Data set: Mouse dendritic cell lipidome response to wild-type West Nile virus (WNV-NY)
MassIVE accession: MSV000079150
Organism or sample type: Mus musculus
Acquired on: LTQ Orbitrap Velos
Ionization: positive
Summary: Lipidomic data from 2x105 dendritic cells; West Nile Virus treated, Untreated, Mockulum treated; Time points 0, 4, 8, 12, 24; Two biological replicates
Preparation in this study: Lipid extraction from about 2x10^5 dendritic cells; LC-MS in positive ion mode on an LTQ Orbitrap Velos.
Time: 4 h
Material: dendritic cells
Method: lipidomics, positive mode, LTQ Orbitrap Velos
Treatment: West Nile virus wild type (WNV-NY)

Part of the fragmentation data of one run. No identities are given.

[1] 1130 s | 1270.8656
high: [1214.881]
mid: [783.637, 784.740, 1185.933, 1215.982, 1254.012]
low: [667.433, 677.758, 741.431, 1210.478]

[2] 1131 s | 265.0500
high: [166.075, 184.086]
mid: [183.083, 185.089, 194.081, 246.042]
low: [165.072, 167.078, 182.070]

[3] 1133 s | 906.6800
high: [889.613]
mid: [233.150, 291.158, 349.174, 407.297, 465.313, 523.436]
low: [231.077, 367.247, 405.391, 425.256, 483.375, 541.580, 581.218, 599.451, 638.448, 639.515, 657.574, 697.564, 755.528, 773.623, 831.702, 888.190, 890.358]

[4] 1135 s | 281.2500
high: [245.165, 263.184]
mid: [141.043, 264.165]
low: [81.093, 83.116, 85.109, 95.030, 121.058, 123.066, 125.068, 133.013, 135.073, 137.118, 139.143, 149.148, 151.037, 155.164, 161.043, 163.165, 165.179, 167.151, 169.039, 175.073, 179.128, 180.922, 183.083, 189.170, 193.115, 197.162, 221.199, 225.140, 235.166, 246.177, 249.178, 253.086]

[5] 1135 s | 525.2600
high: [525.258]
low: [469.121]

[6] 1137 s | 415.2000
high: [359.130]
mid: [397.307, 398.353]
low: [107.128, 123.026, 133.017, 149.103, 159.114, 183.138, 191.132, 209.160, 211.173, 227.070, 231.145, 243.168, 245.124, 246.173, 261.102, 263.103, 273.316, 275.178, 283.258, 285.172, 303.182, 309.378, 325.196, 337.417, 343.287, 352.180, 355.357, 359.787, 365.999, 369.341, 379.214, 381.353, 399.032]

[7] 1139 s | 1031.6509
high: [863.325, 919.387, 975.450]
mid: [616.616, 918.406]
low: [132.969, 238.155, 381.154, 398.816, 511.581, 547.200, 567.039, 657.709, 676.670]

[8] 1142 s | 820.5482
high: [375.176, 431.239]
mid: [280.267, 487.302]
low: [245.229, 263.240, 316.242, 319.113]

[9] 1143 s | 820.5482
high: [280.223, 334.210, 487.286]
mid: [245.159, 263.181, 316.241, 375.236, 431.197]
low: [298.287, 488.219, 549.440, 803.472]

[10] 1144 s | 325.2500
high: [290.158, 307.221]
mid: [253.130, 289.246, 294.192]
low: [107.105, 114.054, 124.067, 138.119, 139.168, 156.129, 166.049, 182.055, 183.051, 195.122, 199.190, 212.202, 235.193, 261.270, 262.191, 271.291, 272.299, 277.250, 279.317, 290.838, 294.877, 308.170]

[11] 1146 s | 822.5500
high: [375.176]
mid: [319.113, 376.179, 431.239]
low: [123.118, 165.078, 192.847, 226.763, 231.751, 245.231, 250.819, 263.049, 263.238, 280.268, 320.116, 321.129, 356.870, 365.709, 377.184, 432.243, 433.248, 571.707, 585.994, 629.897, 713.048]

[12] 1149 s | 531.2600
high: [487.276]
mid: [431.318]

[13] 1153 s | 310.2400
high: [181.034, 237.042, 292.255, 293.199]
mid: [256.213, 275.301, 278.156]
low: [124.142, 135.052, 138.145, 154.182, 156.056, 170.179, 172.156, 182.093, 184.196, 219.047, 226.270, 237.890, 250.179, 255.173, 264.246, 268.185, 272.948, 282.132, 294.091]

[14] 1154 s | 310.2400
high: [181.027, 237.056, 292.250, 293.293]
mid: [256.176, 275.220, 278.201]
low: [109.098, 139.127, 144.175, 169.027, 172.177, 176.171, 184.146, 186.237, 197.124, 206.193, 212.146, 238.082, 247.266, 254.160, 255.104, 274.331, 276.148, 282.280, 294.074]

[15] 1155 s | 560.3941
high: [375.176, 431.239]
mid: [487.303]
low: [96.989, 165.121, 167.062, 233.044, 319.113, 351.818, 357.174, 460.834, 543.226]

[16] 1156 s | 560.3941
high: [487.286]
mid: [431.261, 543.261]
low: [143.981, 375.138, 397.381, 417.179, 488.421, 504.389, 505.293, 514.339, 515.391, 516.256, 524.861, 525.479, 542.388]

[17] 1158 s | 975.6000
high: [375.185, 376.193, 431.245, 432.298, 487.346, 488.367, 489.335]
mid: [319.139, 320.146, 377.275, 433.257]
low: [263.070, 264.125, 321.198]

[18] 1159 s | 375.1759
high: [263.050, 319.113, 375.176]

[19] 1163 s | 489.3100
high: [433.241]
mid: [377.156, 432.299]
low: [375.187, 376.212, 431.411, 434.034]

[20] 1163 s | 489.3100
high: [433.262]
mid: [377.201, 432.292]
low: [375.258, 376.209, 431.366, 433.991]

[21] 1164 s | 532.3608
high: [375.176, 376.180, 431.239, 432.243, 488.306]
mid: [487.302]
low: [124.951, 144.975, 146.828, 167.806, 190.919, 270.202, 288.260, 319.109, 320.115, 373.139, 374.152, 393.189, 484.323, 485.298, 485.479, 526.366, 532.357]

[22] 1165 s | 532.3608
high: [487.344, 488.316]
mid: [431.285, 432.241]
low: [375.152, 376.202]

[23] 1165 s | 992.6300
high: [318.214, 375.188, 431.355, 486.795, 507.040, 975.549]
mid: [487.450, 506.331, 912.406, 919.012, 955.640]

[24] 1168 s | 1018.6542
high: [531.243, 532.389]
low: [376.136, 469.207, 631.479, 739.619, 963.475, 991.176]

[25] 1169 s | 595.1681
high: [335.151, 539.100, 565.153]
mid: [271.170, 279.068, 388.998, 407.003, 483.051, 509.089]
low: [159.035, 213.164, 215.060, 222.995, 243.113, 359.122, 445.243, 453.000, 539.814, 566.073]

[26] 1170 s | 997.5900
high: [509.316, 510.295, 511.342]
low: [941.589, 997.580]

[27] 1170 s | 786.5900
high: [282.282, 375.178]
mid: [184.075, 265.258, 319.112, 376.179, 731.228]
low: [97.102, 108.140, 109.102, 137.031, 148.196, 243.081, 244.084, 297.728, 300.150, 337.125, 339.129, 368.728, 431.242, 489.854, 499.338, 598.062]

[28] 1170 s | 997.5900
high: [509.367, 510.289, 511.279]
low: [454.172, 512.261, 941.459]

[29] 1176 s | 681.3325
high: [195.038]
mid: [116.969, 375.167, 376.163, 431.229]
low: [92.052, 247.908, 269.046, 548.411, 559.917, 574.058]

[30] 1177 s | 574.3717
high: [375.177, 431.239, 487.301]
mid: [319.103]
low: [203.828, 251.794, 271.063, 392.823, 415.188, 476.187, 536.355, 561.160]

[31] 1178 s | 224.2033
high: [170.219, 207.218]
mid: [98.107, 148.118, 149.131, 165.178, 189.114, 192.183, 208.148]
low: [128.133, 141.123]

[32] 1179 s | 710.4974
high: [224.203, 375.174]
mid: [431.236]
low: [92.952, 102.130, 103.001, 119.916, 161.969, 283.087, 288.303, 361.829, 378.041, 405.462, 486.864, 587.942, 701.205]

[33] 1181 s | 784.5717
high: [298.261, 728.529]
mid: [487.317, 766.651]
low: [263.258, 280.294, 281.311, 299.125, 375.293, 431.342, 729.377, 766.021]

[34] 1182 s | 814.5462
high: [184.102, 212.145, 325.225, 431.400, 487.421, 698.570, 779.941, 795.764, 797.779, 814.554]
mid: [195.123, 211.179, 214.195, 263.131, 293.181, 327.153, 377.316, 433.246, 488.436, 540.326, 590.484, 602.444, 629.518, 697.219, 758.646, 767.622, 770.593, 778.596, 779.310, 783.658, 788.140, 796.801]
low: [382.179, 654.317, 759.749, 761.141]

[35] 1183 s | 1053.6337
high: [291.107, 509.302, 567.419, 995.678, 997.439, 1035.574, 1036.642]
mid: [233.268, 292.268, 432.404, 433.178, 437.227, 466.308, 524.405, 541.495, 549.237, 551.207, 566.373, 584.448, 585.380, 639.527, 666.633, 670.581, 684.466, 713.485, 803.841, 920.697, 930.681, 940.586, 942.706, 978.938, 993.541, 998.651, 1009.877, 1037.250]
low: [679.645]

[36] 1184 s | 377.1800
high: [320.116, 321.119, 377.182]
mid: [264.053, 265.055]
low: [263.050, 319.112, 321.036]

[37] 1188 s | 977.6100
high: [376.215, 377.196, 432.267, 433.321, 488.278, 489.293, 490.288]
mid: [320.194, 375.155, 378.174, 431.277, 434.321, 487.262, 491.393, 921.485]
low: [263.096, 264.056, 265.054, 266.127, 319.022, 321.140, 322.162, 326.284, 379.205, 435.181, 492.515, 531.307, 865.421, 868.457, 922.363, 941.817, 959.468, 960.182, 960.952]

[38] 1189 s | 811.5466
high: [133.087, 325.288, 375.176, 431.237]
mid: [134.090, 177.114, 184.076, 247.207, 248.211, 291.235, 292.238, 487.300]
low: [145.047, 312.677, 323.694, 382.447, 397.208, 444.100, 445.750, 465.863, 471.491, 676.948, 749.113, 762.620, 805.676]

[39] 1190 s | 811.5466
high: [325.197, 487.275, 794.502]
mid: [262.135, 290.151, 431.258, 793.541]
low: [277.232, 289.139, 291.139, 294.248, 307.281, 375.221, 488.206, 776.545, 795.525]

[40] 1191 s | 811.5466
high: [325.187, 487.250, 794.531]
mid: [290.143, 431.220, 793.503]
low: [262.217, 277.236, 289.245, 291.062, 294.294, 307.272, 375.128, 487.926, 668.291, 750.571, 795.376]
